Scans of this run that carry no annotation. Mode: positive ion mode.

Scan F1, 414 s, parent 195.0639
strong (>30%): 110.0369 138.0349
medium (5-30%): 83.0203 109.0046 123.0096 195.0639
weak (<5%): 98.0216 139.0386

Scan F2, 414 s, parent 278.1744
strong (>30%): 91.0159 105.0339 117.0362 155.0572 178.0503 179.0603 191.0620 192.0669 204.0692 205.0774 218.0864 233.1126 278.1734
medium (5-30%): 103.0159 115.0207 129.0384 141.0390 142.0470 190.0528 193.0751 194.0804 203.0618 206.0817 207.0964 217.0774 219.0922 234.1168

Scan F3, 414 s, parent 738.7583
strong (>30%): 738.7608
medium (5-30%): 162.8821 184.8635 446.7120 519.2599 723.9876 724.2405 724.5007 724.7535 735.7006
weak (<5%): 64.9330 104.9544 196.9694 228.9668 266.8727 268.9818 284.8071 380.2372 404.7353 435.2842 496.8317 554.3626 612.4144 723.5012 735.5421 735.7509 735.8943 736.3000

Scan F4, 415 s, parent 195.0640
strong (>30%): 138.0353
medium (5-30%): 83.0197 109.0050 110.0364 123.0105 195.0641
weak (<5%): 98.0220 111.0190 139.0418

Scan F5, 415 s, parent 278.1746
strong (>30%): 91.0156 105.0340 117.0353 179.0582 191.0617 204.0707 205.0792 218.0879 233.1129
medium (5-30%): 92.0191 115.0205 128.9235 129.0396 141.0402 153.0408 155.0563 165.0404 178.0552 192.0704 193.0775 203.0614 206.0796 216.0699 217.0827 219.0911 234.1136 278.1730
weak (<5%): 190.0525

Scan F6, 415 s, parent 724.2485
strong (>30%): 685.4357 724.2468
medium (5-30%): 228.9609 686.4406 687.4482
weak (<5%): 184.8651 268.9800 346.7801 496.8251 525.3413 607.3853

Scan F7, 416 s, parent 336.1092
strong (>30%): 104.9560 184.8649 336.1076
medium (5-30%): 90.9373 175.0056 176.0386 185.8642 186.9709 308.0740

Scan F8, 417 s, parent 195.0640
strong (>30%): 138.0348
medium (5-30%): 83.0210 110.0358 123.0107 195.0646
weak (<5%): 98.0222 109.0048 111.0216 124.0792 139.0388 154.0426

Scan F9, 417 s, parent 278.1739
strong (>30%): 91.0158 105.0336 117.0360 155.0565 178.0515 179.0597 191.0607 192.0667 203.0622 204.0688 205.0788 218.0889 233.1119 278.1741
medium (5-30%): 84.0412 106.0378 115.0203 128.0287 129.0378 130.0414 141.0394 142.0435 156.0605 190.0528 193.0771 217.0797 234.1146

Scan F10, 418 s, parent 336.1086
strong (>30%): 104.9564 336.1089
medium (5-30%): 90.9379 122.9690 172.9538 184.8636 185.8658 186.9695 308.0735

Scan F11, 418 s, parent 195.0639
strong (>30%): 138.0357
medium (5-30%): 110.0360 123.0102 195.0633
weak (<5%): 69.0002 83.0206 98.0221 109.0051 111.0186 139.0391

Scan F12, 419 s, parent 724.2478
strong (>30%): 685.4371 686.4393 724.2460
medium (5-30%): 184.8638 687.4427
weak (<5%): 266.8735 525.3527

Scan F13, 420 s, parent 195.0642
strong (>30%): 138.0352
medium (5-30%): 109.0089 110.0352 123.0096 139.0383 195.0639
weak (<5%): 83.0197 98.0232 111.0383 154.0445

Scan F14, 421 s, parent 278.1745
strong (>30%): 91.0155 105.0340 117.0356 178.0512 191.0619 192.0662 205.0786 218.0865 233.1130
medium (5-30%): 84.0415 115.0196 118.0399 128.9232 129.0397 141.0395 155.0578 165.0436 179.0610 180.0643 190.0570 193.0760 201.0226 203.0634 204.0692 217.0794 219.0916 234.1176 278.1747

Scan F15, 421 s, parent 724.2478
strong (>30%): 685.4376 686.4411
medium (5-30%): 687.4444 724.2452
weak (<5%): 104.9569 184.8625 186.9718 228.9636 242.8307 346.7764 551.3231 587.5489 703.4489 721.3989 722.3942

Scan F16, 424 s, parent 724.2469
strong (>30%): 685.4356 686.4423 724.2493
weak (<5%): 184.8637 186.9727 228.9607 284.7952 409.2595 587.5579 687.4565 703.4440

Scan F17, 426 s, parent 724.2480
strong (>30%): 685.4389 686.4417 724.2481
medium (5-30%): 687.4449
weak (<5%): 184.8657 587.5430 703.4465

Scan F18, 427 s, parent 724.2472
strong (>30%): 685.4375 686.4392 724.2487
medium (5-30%): 687.4480
weak (<5%): 228.9628 587.5430

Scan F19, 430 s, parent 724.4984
strong (>30%): 685.4368 686.4410 724.4958
medium (5-30%): 587.5432 687.4452
weak (<5%): 184.8651 228.9629 346.7795 348.8803

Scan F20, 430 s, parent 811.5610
strong (>30%): 796.8005 797.0511 797.2997 808.0572 808.3072 808.5549 811.5616
medium (5-30%): 738.7531 750.0180 753.2653 764.2866 764.5227 775.2835 796.5497 797.5549 797.8014 807.5486 807.8073 808.8012 809.0627 809.4365 809.5628
weak (<5%): 493.3243 496.3265 749.7583 753.5165 753.7761 809.3055

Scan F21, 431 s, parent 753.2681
strong (>30%): 738.7562 739.0078 749.7640 750.0148 750.2607 753.2695
medium (5-30%): 88.0733 254.9645 268.9774 380.2409 519.2563 520.2656 525.3508 583.3968 587.5463 588.5535 683.2701 685.4395 686.4367 724.0024 724.2332 738.5116 739.2577 739.5106 749.5222 750.5152 750.7720 751.0110

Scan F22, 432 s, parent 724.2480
strong (>30%): 685.4368 686.4406 724.2480
medium (5-30%): 687.4467
weak (<5%): 184.8640 228.9637 587.5443

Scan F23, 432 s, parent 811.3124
strong (>30%): 796.5480 796.7987 797.0486 797.3029 807.8067 808.0566 808.3121 808.5503 808.8071 811.3143
medium (5-30%): 104.9557 525.3448 724.7666 738.5170 738.7549 749.7570 750.2645 753.5189 764.0282 764.2656 764.5272 779.9334 797.5562 797.8133 807.5576 809.0514 809.1463 809.5540

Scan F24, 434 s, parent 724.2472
strong (>30%): 685.4382 686.4420 724.2477
medium (5-30%): 687.4457
weak (<5%): 228.9625 459.2020 587.5506

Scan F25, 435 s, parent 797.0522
strong (>30%): 797.0502
medium (5-30%): 738.5046 738.7552 739.0105 749.7625 750.0155 753.0189 753.2684 753.5179 753.7671
weak (<5%): 228.9633 380.2412 415.9304 724.2433 739.2648 749.5142 750.2642 750.5061 754.0228 761.2697 764.2735 775.0262 775.2863 793.3521 794.1313 794.5386 794.7338 795.5516

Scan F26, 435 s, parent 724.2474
strong (>30%): 685.4370 686.4397 724.2481
medium (5-30%): 459.2009 687.4450
weak (<5%): 184.8615 228.9683 467.2993 587.5482

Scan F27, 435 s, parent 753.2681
strong (>30%): 685.4385 738.5055 738.7617 739.0104 739.2639 749.7657 750.0154 750.2639 753.2707
medium (5-30%): 88.0748 184.8633 186.9732 266.8761 519.2678 520.2655 583.3990 587.5498 588.5538 686.4411 723.9941 724.2512 724.4965 724.7517 739.5100 749.5173 750.1116 750.5218 750.7732

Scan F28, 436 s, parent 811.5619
strong (>30%): 796.5452 796.8015 797.0508 797.3011 808.0567 808.3028 808.5557 811.5617
medium (5-30%): 228.9615 409.2577 724.2476 738.7552 739.0059 749.7659 753.0163 753.2741 753.5167 764.2755 764.5283 764.7739 771.5253 797.5479 797.8034 807.8084 808.8067 809.0598 809.3171 809.5625

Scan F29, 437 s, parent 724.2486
strong (>30%): 685.4379 686.4408 724.2454
medium (5-30%): 687.4415
weak (<5%): 104.9585 184.8634 186.9710 228.9650 459.2011 587.5428 703.4380

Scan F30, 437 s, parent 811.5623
strong (>30%): 796.5501 796.8028 797.0432 797.3009 797.5520 808.0563 808.3070 808.5597 811.5632
medium (5-30%): 351.2106 739.0004 750.0155 753.0176 753.2718 753.5179 753.7695 764.2765 764.5186 764.7764 797.7953 807.5610 807.8087 808.8034 809.0627 809.9350
weak (<5%): 725.0037 738.7542 765.0233

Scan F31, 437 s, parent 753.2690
strong (>30%): 738.5080 738.7588 739.0057 749.7621 750.0173 750.2687 753.2679
medium (5-30%): 519.2595 520.2607 587.5500 685.4337 686.4456 723.4972 724.2417 739.2592 739.5090 749.5131 750.1350 750.5177 750.7710 751.0184
weak (<5%): 525.3489 554.3778 588.5512 735.2653 735.4973 750.6954 751.4443

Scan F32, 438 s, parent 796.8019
strong (>30%): 796.7997
medium (5-30%): 738.7568 749.7659 750.0146 753.0172 753.2709 753.5157 753.7728
weak (<5%): 184.8640 377.2367 409.2606 416.2650 438.7827 467.3088 496.3242 724.2460 738.5131 739.0082 749.5098 750.2699 750.5159 754.0245 754.2614 775.7827 782.3000 782.7982 793.1476 793.3459

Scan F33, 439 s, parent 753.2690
strong (>30%): 738.7561 739.0052 749.7639 750.0148 750.2661 753.2701
medium (5-30%): 104.9555 519.2586 587.5426 588.5510 685.4394 686.4378 724.2518 738.5095 739.2579 739.5106 739.7660 749.5179 750.5187 750.7690
weak (<5%): 88.0730 184.8646 268.9814 723.9976 735.5010 738.8963 750.0995 751.0242

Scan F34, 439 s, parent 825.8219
strong (>30%): 811.5605 822.3254 822.5625 822.8209 825.8213
medium (5-30%): 738.7554 739.0060 782.7989 786.5435 786.7820 796.5422 796.8037 797.0577 797.2895 807.5528 807.8027 808.0568 808.3060 808.5648 811.0602 811.3148 811.8041 812.0586 812.3179 822.0683 823.0677 823.3214 823.5667

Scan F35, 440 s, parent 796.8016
strong (>30%): 796.8009
medium (5-30%): 738.5108 738.7615 739.0080 749.7645 750.0114 753.0222 753.2668 753.5192 753.7690 754.0234
weak (<5%): 467.3015 496.3238 525.3486 612.4174 699.4796 728.4967 749.5126 750.2682 758.0247 760.7547 764.5258 775.2800 782.2875 782.5380 793.1531 793.3464 794.5333

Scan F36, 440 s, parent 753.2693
strong (>30%): 738.7582 739.0082 749.7658 750.0164 750.2651 753.2664
medium (5-30%): 519.2611 525.3505 587.5455 685.4333 686.4427 738.5077 739.2589 739.5082 749.5104 750.0912 750.5175 750.7756
weak (<5%): 228.9625 438.2786 454.9599 520.2585 525.8486 588.5474 641.4375 670.4489 724.4954 751.5141

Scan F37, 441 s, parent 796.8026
strong (>30%): 796.8024
medium (5-30%): 738.7585 739.0137 750.0195 750.2673 753.0192 753.2699 753.5205 753.7708
weak (<5%): 454.9629 467.3069 532.0231 612.4133 670.4572 738.5076 739.2609 749.5139 749.7697 750.5124 754.0289 781.9388 782.2889 782.5356 793.1488 793.3418 793.5477 793.7555 794.5411

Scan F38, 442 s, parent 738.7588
strong (>30%): 738.7585
medium (5-30%): 723.9934 724.2480 724.5000 735.5003
weak (<5%): 104.9570 184.8633 228.9619 366.8087 409.2617 467.3052 473.9788 496.3195 519.2606 525.3484 554.3645 587.5456 612.4227 612.9103 670.4548 724.7443 724.9965 735.1151 735.2606 735.3009 735.8974 736.0953 736.4985

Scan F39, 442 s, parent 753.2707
strong (>30%): 738.7576 739.0080 749.7642 750.0165 750.2656 753.2725
medium (5-30%): 104.9574 519.2581 587.5479 685.4395 686.4487 724.2554 738.5090 739.2609 739.5248 749.5122 750.5137 750.7692
weak (<5%): 215.1252 228.9630 268.9809 284.8009 467.2977 583.3865 588.5479 687.4495 739.7585 750.1227

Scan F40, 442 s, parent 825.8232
strong (>30%): 811.3106 811.5600 822.5643 822.8159 825.8221
medium (5-30%): 738.5085 738.7614 739.0111 782.2924 782.5403 786.5374 786.7891 796.5536 796.8049 797.0477 797.2997 807.5636 807.8112 808.0607 808.3034 811.0631 811.8140 812.0560 822.0626 822.3194 823.0662 823.3163 823.5542

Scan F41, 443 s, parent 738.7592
strong (>30%): 738.7587
medium (5-30%): 723.9955 724.2474 724.5022
weak (<5%): 184.8644 228.9624 268.9822 409.2563 435.2823 438.2781 493.3232 496.3293 519.2606 554.3745 583.3886 583.8927 587.5489 612.4114 724.7525 725.0048 735.1055 735.3033 735.5063 735.7066 735.9018 736.0994 736.2946 736.4929

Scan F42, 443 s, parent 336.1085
strong (>30%): 104.9564 336.1094
medium (5-30%): 90.9377 172.9528 176.0391 184.8635 186.9700 308.0786
weak (<5%): 254.9689

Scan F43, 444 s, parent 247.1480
strong (>30%): 124.0543
medium (5-30%): 107.0252 125.0576 148.0586 149.0596 165.0864 166.9820 184.8633
weak (<5%): 83.0226

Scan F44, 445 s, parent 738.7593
strong (>30%): 738.7589
medium (5-30%): 724.2493 724.4991
weak (<5%): 186.9717 366.8053 409.2545 416.2640 438.2817 467.3024 477.1953 505.3293 519.2597 525.3493 554.3688 583.3893 587.5524 612.4117 670.4521 670.9583 679.4459 723.9919 724.7504 735.1089 735.5031 735.7125 735.9079 736.0987 736.3035

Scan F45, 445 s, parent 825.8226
strong (>30%): 811.5610 822.3200 822.5681 822.8160 825.8246
medium (5-30%): 686.4475 738.7580 739.0169 782.0386 782.2922 786.0311 786.5407 786.7969 796.5609 796.8012 797.0585 807.8103 808.0613 808.3086 808.5546 808.8058 811.0626 811.3173 811.8124 822.0717 823.0727 823.3154 823.5757

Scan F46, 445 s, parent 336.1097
strong (>30%): 104.9561 184.8643 336.1089
medium (5-30%): 90.9382 172.9524 176.0400 186.9713
weak (<5%): 254.9657

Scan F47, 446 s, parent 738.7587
strong (>30%): 738.7581
medium (5-30%): 723.9912 724.2470 724.4985
weak (<5%): 186.1012 380.2357 409.2581 415.9309 438.2825 474.3090 496.3203 496.8250 519.2625 554.3696 554.8693 583.3913 583.8871 587.5490 612.4090 724.7562 724.9995 735.1035 735.2619 735.3004 735.5015 735.8964 736.0840 736.2969

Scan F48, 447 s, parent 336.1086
strong (>30%): 104.9565 336.1083
medium (5-30%): 90.9372 172.9522 176.0391 184.8632 186.9726 254.9666 308.0780

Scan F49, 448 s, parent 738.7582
strong (>30%): 738.7566
medium (5-30%): 723.9956 724.2508 724.4927
weak (<5%): 172.9536 228.9628 266.8718 380.2374 409.2635 435.2785 467.3022 519.2547 525.3434 526.3520 583.4010 587.5426 641.4321 670.4657 699.4818 724.7524 725.0005 735.1011 735.5068 735.7117 735.8935 736.0914 736.2896 736.4892

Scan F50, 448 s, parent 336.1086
strong (>30%): 104.9561 336.1067
medium (5-30%): 90.9398 172.9537 184.8645 186.9726 308.0757
weak (<5%): 254.9607 277.1241 334.1995

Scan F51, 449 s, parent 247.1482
strong (>30%): 124.0537
medium (5-30%): 107.0243 148.0571 165.0849 184.8661
weak (<5%): 104.9556 125.0569 189.0888

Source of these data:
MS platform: impact HD
Sample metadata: run type: pooled QC
Project: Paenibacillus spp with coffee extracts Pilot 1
